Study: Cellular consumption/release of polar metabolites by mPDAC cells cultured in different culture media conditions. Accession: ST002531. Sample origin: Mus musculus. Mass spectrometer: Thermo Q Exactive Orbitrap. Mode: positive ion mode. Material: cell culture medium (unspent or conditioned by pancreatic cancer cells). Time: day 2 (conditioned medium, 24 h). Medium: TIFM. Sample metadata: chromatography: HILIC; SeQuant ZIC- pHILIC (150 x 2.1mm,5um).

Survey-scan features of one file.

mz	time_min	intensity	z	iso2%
149.338	8.00	1.9e5	-	-
168.776	8.00	1.8e5	-	-
90.042	8.00	1.7e5	-	-
74.852	8.00	1.6e5	-	-
112.087	8.00	1.6e5	-	-
85.214	8.00	1.5e5	-	-
98.830	8.00	1.4e5	-	-
437.021	8.00	1.4e5	-	-
71.804	8.00	1.3e5	-	-
205.904	8.00	1.3e5	-	-
81.562	8.00	1.3e5	-	-
312.401	8.00	1.3e5	-	-
159.496	8.02	5.4e5	-	-
152.048	8.02	4.2e5	-	-
111.360	8.02	2.8e5	-	-
159.554	8.02	2.7e5	-	-
188.443	8.02	2.5e5	-	-
235.148	8.02	2.4e5	-	-
104.427	8.02	2.2e5	-	-
341.050	8.02	2.1e5	-	-
138.050	8.02	2.0e5	-	-
359.220	8.02	1.8e5	-	-
350.413	8.02	1.8e5	-	-
162.562	8.02	1.8e5	-	-
144.157	8.02	1.8e5	-	-
184.731	8.02	1.8e5	-	-
94.785	8.02	1.8e5	-	-
99.431	8.02	1.7e5	-	-
109.809	8.02	1.7e5	-	-
158.611	8.02	1.6e5	-	-
82.647	8.02	1.6e5	-	-
221.039	8.02	1.5e5	-	-
85.189	8.02	1.5e5	-	-
152.946	8.02	1.5e5	-	-
662.522	8.02	1.4e5	-	-
287.220	8.02	1.4e5	-	-
252.110	8.02	1.4e5	-	-
173.116	8.02	1.3e5	-	-
74.539	8.02	1.3e5	-	-
298.177	8.02	1.1e5	-	-
74.227	8.02	9.4e4	-	-
637.995	8.04	4.4e5	-	-
662.513	8.04	2.7e5	-	-
523.463	8.04	2.6e5	-	-
250.890	8.04	2.1e5	-	-
294.444	8.04	2.0e5	-	-
133.073	8.04	1.9e5	-	-
201.088	8.04	1.9e5	-	-
192.272	8.04	1.7e5	-	-
71.073	8.04	1.7e5	-	-
360.178	8.04	1.7e5	-	-
485.009	8.04	1.3e5	-	-
306.031	8.06	3.9e5	-	-
166.108	8.06	3.3e5	-	-
121.106	8.06	3.0e5	-	-
142.134	8.06	2.8e5	-	-
216.327	8.06	2.0e5	-	-
159.437	8.06	2.0e5	-	-
384.585	8.06	1.6e5	-	-
123.041	8.06	1.6e5	-	-
264.963	8.06	1.6e5	-	-
384.323	8.06	1.4e5	-	-
211.764	8.06	1.4e5	-	-
309.149	8.06	1.4e5	-	-
411.560	8.06	1.4e5	-	-
301.948	8.06	1.2e5	-	-
74.229	8.06	1.1e5	-	-
332.176	8.08	7.9e5	-	-
74.097	8.08	5.5e5	-	-
423.998	8.08	5.5e5	-	-
127.087	8.08	2.6e5	-	-
92.482	8.08	1.8e5	-	-
332.186	8.08	1.5e5	-	-
97.533	8.08	1.5e5	-	-
89.217	8.08	1.4e5	-	-
102.128	8.08	1.4e5	-	-
90.458	8.08	1.2e5	-	-
73.610	8.08	1.2e5	-	-
443.245	8.10	5.9e5	-	-
241.155	8.10	4.8e5	-	-
437.232	8.10	3.5e5	-	-
185.093	8.10	2.9e5	-	-
226.046	8.10	2.5e5	-	-
287.153	8.10	2.5e5	-	-
337.148	8.10	1.8e5	-	-
139.051	8.10	1.3e5	-	-
442.248	8.10	9.6e4	-	-
211.106	8.11	7.1e5	-	-
160.097	8.11	2.4e5	-	-
219.133	8.11	2.2e5	-	-
103.087	8.11	1.4e5	-	-
159.113	8.11	1.1e5	-	-
366.187	8.13	2.5e5	-	-
143.082	8.13	2.1e5	-	-
186.096	8.13	1.7e5	-	-
504.266	8.13	1.7e5	-	-
206.103	8.13	1.1e5	-	-
85.219	8.13	1.1e5	-	-
166.087	8.13	8.1e4	-	-
444.165	8.15	8.4e5	-	-
367.128	8.15	7.2e5	-	-
667.303	8.15	4.9e5	-	-
343.147	8.15	3.9e5	-	-
505.262	8.15	3.7e5	-	-
305.154	8.15	3.2e5	-	-
666.306	8.15	3.0e5	-	-
503.243	8.15	3.0e5	-	-
360.124	8.15	2.5e5	-	-
119.050	8.15	2.4e5	-	-
213.094	8.15	1.8e5	-	-
603.162	8.15	1.7e5	-	-
148.048	8.15	1.0e5	-	-
139.098	8.17	9.5e5	-	-
122.072	8.17	7.9e5	-	-
556.235	8.17	5.7e5	-	-
443.169	8.17	3.9e5	-	-
675.288	8.17	3.6e5	-	-
235.081	8.17	3.4e5	-	-
674.291	8.17	3.2e5	-	-
426.228	8.17	3.0e5	-	-
236.074	8.17	3.0e5	-	-
508.224	8.17	2.4e5	-	-
262.067	8.17	2.4e5	-	-
193.095	8.17	2.3e5	-	-
614.191	8.17	2.2e5	-	-
613.194	8.17	2.0e5	-	-
366.132	8.17	1.7e5	-	-
588.194	8.17	1.4e5	-	-
608.212	8.17	1.4e5	-	-
449.120	8.19	9.4e5	-	-
278.097	8.19	5.7e5	-	-
140.082	8.19	4.7e5	-	-
170.093	8.19	3.4e5	-	-
337.161	8.19	3.4e5	-	-
163.098	8.19	1.9e5	-	-
391.163	8.19	1.6e5	-	-
195.089	8.19	1.6e5	-	-
140.069	8.19	1.6e5	-	-
205.098	8.19	1.4e5	-	-
146.082	8.19	1.2e5	-	-
290.270	8.19	1.2e5	-	-
76.076	8.19	9.0e4	-	-
151.097	8.19	7.8e4	-	-
80.392	8.19	7.6e4	-	-
322.168	8.21	5.9e5	-	-
123.044	8.21	5.9e5	-	-
283.053	8.21	5.4e5	-	-
448.124	8.21	4.5e5	-	-
148.097	8.21	4.0e5	-	-
423.124	8.21	3.1e5	-	-
250.052	8.21	2.7e5	-	-
195.122	8.21	2.1e5	-	-
216.067	8.21	1.9e5	-	-
181.109	8.21	1.8e5	-	-
215.095	8.21	1.5e5	-	-
322.160	8.21	1.2e5	-	-
262.125	8.21	9.8e4	-	-
405.201	8.21	9.7e4	-	-
130.050	8.21	9.5e4	-	-
191.112	8.23	1.0e6	-	-
147.044	8.23	7.8e5	-	-
223.108	8.23	6.9e5	-	-
258.053	8.23	3.8e5	-	-
527.098	8.23	2.8e5	-	-
214.100	8.23	2.5e5	-	-
275.104	8.23	2.3e5	-	-
692.168	8.23	1.9e5	-	-
271.142	8.23	1.7e5	-	-
206.082	8.23	1.3e5	-	-
177.117	8.23	1.2e5	-	-
356.372	8.23	1.2e5	-	-
170.129	8.23	1.2e5	-	-
131.163	8.23	9.0e4	-	-
183.079	8.25	1.9e5	-	-
495.137	8.25	1.3e5	-	-
163.054	8.25	1.2e5	-	-
180.067	8.27	2.6e5	-	-
393.170	8.27	2.4e5	-	-
212.106	8.27	2.3e5	-	-
357.071	8.27	1.9e5	-	-
106.046	8.27	1.6e5	-	-
330.179	8.27	1.2e5	-	-
425.232	8.27	9.1e4	-	-
362.026	8.29	4.8e5	-	-
212.085	8.29	2.5e5	-	-
168.139	8.29	1.9e5	-	-
526.101	8.29	1.3e5	-	-
315.159	8.31	2.8e5	-	-
178.123	8.31	1.7e5	-	-
384.009	8.31	1.6e5	-	-
300.244	8.31	1.3e5	-	-
291.169	8.33	6.5e5	-	-
244.080	8.33	3.0e5	-	-
204.087	8.33	2.7e5	-	-
361.030	8.33	1.9e5	-	-
155.107	8.33	1.1e5	-	-
432.239	8.35	4.5e5	-	-
267.119	8.35	4.2e5	-	-
305.177	8.35	4.1e5	-	-
250.140	8.35	3.5e5	-	-
